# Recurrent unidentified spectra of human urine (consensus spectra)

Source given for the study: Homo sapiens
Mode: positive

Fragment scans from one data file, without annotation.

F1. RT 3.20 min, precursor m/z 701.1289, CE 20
152.0708 / 1.000,
153.0741 / 0.081,
224.0005 / 0.029,
286.0204 / 0.031,
295.0256 / 0.035,
328.1023 / 0.046,
362.0530 / 0.034,
372.0670 / 0.044,
374.0365 / 0.502,
382.0222 / 0.028,
383.0418 / 0.032,
392.0528 / 0.063,
450.0703 / 0.032,
525.1015 / 0.030

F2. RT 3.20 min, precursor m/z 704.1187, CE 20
152.0712 / 0.328,
178.2263 / 0.086,
261.0095 / 0.215,
279.0201 / 0.051,
285.9784 / 0.083,
349.0262 / 0.044,
377.0201 / 0.333,
395.0308 / 0.118,
396.0396 / 0.180,
401.9896 / 0.058,
412.0726 / 0.059,
437.0435 / 0.119,
451.0214 / 0.077,
528.0844 / 1.000

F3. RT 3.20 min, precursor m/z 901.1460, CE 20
152.0710 / 0.139,
197.0922 / 0.048,
290.1288 / 0.049,
350.0848 / 0.055,
366.0508 / 0.266,
380.1293 / 0.050,
384.0616 / 0.473,
398.0231 / 0.901,
416.0342 / 0.070,
446.0072 / 0.120,
464.0158 / 0.049,
494.0984 / 1.000,
574.0554 / 0.439,
594.9974 / 0.051

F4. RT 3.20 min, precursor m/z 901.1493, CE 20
152.0704 / 0.058,
174.0520 / 0.046,
204.0863 / 0.052,
318.0654 / 0.042,
350.0851 / 0.076,
366.0501 / 0.283,
372.0651 / 0.028,
384.0604 / 0.478,
398.0220 / 0.854,
416.0333 / 0.046,
446.0069 / 0.059,
464.0175 / 0.039,
494.0974 / 1.000,
574.0542 / 0.377

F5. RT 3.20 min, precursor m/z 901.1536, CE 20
152.0707 / 0.081,
174.0529 / 0.043,
178.2252 / 0.122,
286.1327 / 0.040,
350.0848 / 0.042,
366.0501 / 0.231,
384.0609 / 0.357,
398.0223 / 0.857,
416.0330 / 0.083,
422.7613 / 0.040,
446.0087 / 0.089,
494.0980 / 1.000,
574.0542 / 0.394,
612.6667 / 0.041

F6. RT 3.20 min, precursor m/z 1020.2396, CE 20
138.9701 / 0.035,
152.0705 / 0.087,
188.7705 / 0.034,
306.0285 / 0.081,
310.1988 / 0.035,
324.0392 / 0.050,
330.0328 / 0.034,
366.0499 / 1.000,
384.0604 / 0.661,
517.0686 / 0.046,
517.1129 / 0.747,
667.8492 / 0.034,
693.1472 / 0.113,
829.0383 / 0.036

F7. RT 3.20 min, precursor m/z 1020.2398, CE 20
104.1377 / 0.052,
137.8874 / 0.042,
152.0708 / 0.128,
178.2285 / 0.042,
278.0336 / 0.046,
306.0281 / 0.101,
324.0391 / 0.100,
366.0495 / 1.000,
384.0603 / 0.953,
478.8673 / 0.042,
517.1132 / 0.948,
693.1447 / 0.190,
727.1533 / 0.048,
809.6389 / 0.042

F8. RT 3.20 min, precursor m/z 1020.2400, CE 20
152.0707 / 0.050,
178.2291 / 0.111,
208.0278 / 0.037,
278.0340 / 0.061,
306.0289 / 0.122,
324.0402 / 0.045,
366.0499 / 0.880,
368.2873 / 0.038,
384.0604 / 0.784,
384.0873 / 0.052,
517.1138 / 1.000,
582.2288 / 0.037,
693.1442 / 0.164,
975.5529 / 0.038

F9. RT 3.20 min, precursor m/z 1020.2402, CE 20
152.0709 / 0.080,
159.8791 / 0.046,
226.0387 / 0.060,
278.0331 / 0.067,
306.0278 / 0.178,
366.0496 / 0.748,
376.9462 / 0.045,
384.0601 / 0.905,
517.0677 / 0.052,
517.1130 / 1.000,
573.1589 / 0.043,
595.3176 / 0.044,
693.1464 / 0.301,
854.6270 / 0.043

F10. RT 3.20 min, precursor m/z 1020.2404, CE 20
152.0704 / 0.035,
226.0388 / 0.069,
278.0331 / 0.031,
304.0497 / 0.066,
306.0292 / 0.042,
324.0396 / 0.100,
330.0262 / 0.036,
366.0495 / 0.531,
384.0607 / 1.000,
402.0713 / 0.069,
428.0872 / 0.038,
517.1133 / 0.824,
693.1468 / 0.117,
851.0510 / 0.028

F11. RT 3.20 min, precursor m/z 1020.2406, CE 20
152.0706 / 0.066,
178.2280 / 0.154,
306.0282 / 0.185,
324.0402 / 0.076,
347.9341 / 0.057,
360.3868 / 0.056,
366.0494 / 0.963,
384.0601 / 0.771,
517.1129 / 1.000,
679.2567 / 0.057,
693.1454 / 0.260,
754.9078 / 0.071,
894.2732 / 0.053,
925.5435 / 0.056

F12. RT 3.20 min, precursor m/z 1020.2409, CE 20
152.0706 / 0.076,
187.8318 / 0.046,
226.0394 / 0.052,
278.0337 / 0.057,
306.0291 / 0.054,
324.0403 / 0.117,
366.0500 / 0.779,
384.0609 / 1.000,
402.0715 / 0.097,
517.1140 / 0.898,
615.5966 / 0.049,
693.1473 / 0.141,
861.3729 / 0.047,
954.2324 / 0.050

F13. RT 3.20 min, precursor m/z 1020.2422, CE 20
169.1899 / 0.059,
178.2251 / 0.102,
304.0497 / 0.070,
306.0295 / 0.091,
366.0504 / 1.000,
384.0609 / 0.744,
409.9398 / 0.061,
466.8600 / 0.051,
500.4825 / 0.058,
517.1143 / 0.946,
582.4371 / 0.061,
664.7867 / 0.066,
693.1473 / 0.079,
902.8961 / 0.061

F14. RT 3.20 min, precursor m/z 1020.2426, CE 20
152.0708 / 0.048,
178.2280 / 0.084,
278.0354 / 0.044,
306.0298 / 0.056,
313.6798 / 0.035,
357.8188 / 0.035,
366.0237 / 0.041,
366.0503 / 1.000,
384.0609 / 0.463,
517.1141 / 0.610,
637.1187 / 0.039,
687.4010 / 0.035,
693.1461 / 0.139,
867.8943 / 0.036

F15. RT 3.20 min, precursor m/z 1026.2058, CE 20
152.0710 / 1.000,
168.9695 / 0.031,
179.7923 / 0.033,
284.1941 / 0.037,
368.9946 / 0.062,
372.0201 / 0.188,
372.0696 / 0.076,
390.0305 / 0.224,
396.9895 / 0.138,
507.3011 / 0.033,
523.0837 / 0.054,
548.0543 / 0.088,
754.7828 / 0.035,
927.5274 / 0.037

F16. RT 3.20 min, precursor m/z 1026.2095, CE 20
152.0709 / 1.000,
328.0298 / 0.027,
365.1108 / 0.027,
368.9935 / 0.083,
372.0203 / 0.112,
372.0681 / 0.046,
390.0306 / 0.225,
396.9886 / 0.130,
523.0853 / 0.064,
548.0522 / 0.102

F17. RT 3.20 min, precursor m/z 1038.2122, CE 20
152.0707 / 0.051,
211.8067 / 0.032,
226.0011 / 0.136,
248.1530 / 0.034,
268.0117 / 0.067,
292.0121 / 0.044,
296.0064 / 0.065,
350.0859 / 0.037,
382.0210 / 0.047,
383.0253 / 0.037,
384.0229 / 1.000,
402.0331 / 0.693,
535.0867 / 0.174,
754.7750 / 0.042

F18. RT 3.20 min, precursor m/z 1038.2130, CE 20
152.0705 / 0.090,
226.0005 / 0.116,
268.0112 / 0.099,
280.0115 / 0.060,
338.8771 / 0.036,
350.0846 / 0.078,
384.0225 / 0.641,
402.0328 / 1.000,
425.7727 / 0.038,
462.7562 / 0.037,
535.0864 / 0.212,
639.5568 / 0.035,
819.5894 / 0.037,
843.5779 / 0.036

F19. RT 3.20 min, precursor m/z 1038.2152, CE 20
152.0707 / 0.051,
178.2254 / 0.087,
182.1032 / 0.032,
226.0012 / 0.138,
268.0118 / 0.112,
274.0389 / 0.031,
296.0066 / 0.047,
350.8929 / 0.031,
384.0228 / 1.000,
402.0339 / 0.731,
416.0508 / 0.035,
535.0877 / 0.218,
628.6842 / 0.032,
795.8123 / 0.036

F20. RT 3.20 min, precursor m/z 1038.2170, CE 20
152.0708 / 0.058,
178.2260 / 0.065,
208.1664 / 0.027,
226.0009 / 0.131,
267.8188 / 0.028,
268.0120 / 0.123,
280.0125 / 0.039,
296.0066 / 0.036,
384.0231 / 1.000,
384.0516 / 0.043,
402.0337 / 0.667,
429.3961 / 0.029,
535.0870 / 0.241,
678.0151 / 0.030

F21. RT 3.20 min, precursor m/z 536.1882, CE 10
192.0658 / 0.065,
209.0923 / 1.000,
385.0210 / 0.054

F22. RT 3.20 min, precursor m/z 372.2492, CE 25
154.1223 / 0.102,
172.1329 / 1.000,
173.1363 / 0.068,
183.1125 / 0.101,
196.1442 / 0.132

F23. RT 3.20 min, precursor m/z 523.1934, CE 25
132.0810 / 0.032,
152.0710 / 0.214,
178.0867 / 1.000,
196.0973 / 0.359,
256.0564 / 0.060,
298.0673 / 0.051,
310.0674 / 0.094,
316.0302 / 0.038,
326.0624 / 0.035,
365.1089 / 0.035,
372.0202 / 0.051,
372.0666 / 0.035,
390.0294 / 0.029,
407.0724 / 0.042

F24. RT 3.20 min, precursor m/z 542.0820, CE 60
98.9753 / 0.057,
110.9752 / 0.045,
116.9858 / 0.039,
126.9705 / 0.072,
128.9860 / 0.089,
134.0602 / 0.070,
144.9810 / 0.175,
146.9964 / 0.049,
152.0704 / 0.046,
162.9914 / 0.129,
208.0281 / 1.000,
226.0387 / 0.348,
250.0388 / 0.062,
278.0335 / 0.071

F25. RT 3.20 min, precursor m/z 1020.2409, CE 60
56.9649 / 0.044,
98.9754 / 0.058,
126.9702 / 0.078,
128.9862 / 0.049,
144.9808 / 0.150,
146.9965 / 0.067,
162.9914 / 0.121,
190.0180 / 0.057,
208.0282 / 1.000,
226.0385 / 0.337,
236.0228 / 0.037,
250.0387 / 0.061,
278.0337 / 0.074,
813.2867 / 0.031

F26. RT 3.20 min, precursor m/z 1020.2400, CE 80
56.9650 / 0.262,
84.9599 / 0.139,
98.9754 / 0.072,
110.9753 / 0.087,
126.9703 / 0.078,
128.9860 / 0.090,
144.9810 / 0.192,
162.9915 / 0.141,
167.0017 / 0.076,
190.0179 / 0.110,
208.0283 / 1.000,
210.0079 / 0.108,
226.0388 / 0.313,
228.0182 / 0.103

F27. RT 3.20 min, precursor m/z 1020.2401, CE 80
56.9649 / 0.400,
84.9596 / 0.113,
98.9752 / 0.082,
126.9703 / 0.094,
128.9859 / 0.080,
144.9807 / 0.154,
146.9961 / 0.069,
162.9914 / 0.142,
167.0017 / 0.091,
190.0177 / 0.112,
208.0281 / 1.000,
210.0071 / 0.134,
226.0388 / 0.436,
228.0179 / 0.156

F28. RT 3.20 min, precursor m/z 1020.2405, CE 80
56.9649 / 0.284,
84.9598 / 0.138,
116.9858 / 0.092,
128.9860 / 0.129,
144.9811 / 0.212,
146.9965 / 0.092,
162.9915 / 0.210,
167.0016 / 0.085,
185.0120 / 0.104,
190.0177 / 0.124,
208.0281 / 1.000,
210.0078 / 0.136,
226.0385 / 0.474,
228.0175 / 0.155

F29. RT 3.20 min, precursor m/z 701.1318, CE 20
152.0708 / 1.000,
153.0742 / 0.097,
178.2254 / 0.067,
328.1029 / 0.041,
362.0530 / 0.037,
372.0686 / 0.073,
373.0706 / 0.117,
374.0374 / 0.464,
374.0724 / 0.125,
382.0238 / 0.034,
392.0287 / 0.049,
392.0529 / 0.067,
399.0129 / 0.045,
596.0026 / 0.036

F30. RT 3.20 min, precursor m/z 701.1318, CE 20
152.0708 / 1.000,
153.0742 / 0.091,
224.0009 / 0.022,
328.1031 / 0.030,
362.0529 / 0.031,
372.0675 / 0.022,
374.0364 / 0.436,
374.0709 / 0.020,
382.0215 / 0.049,
392.0283 / 0.033,
392.0497 / 0.031,
525.1002 / 0.033,
596.0016 / 0.025
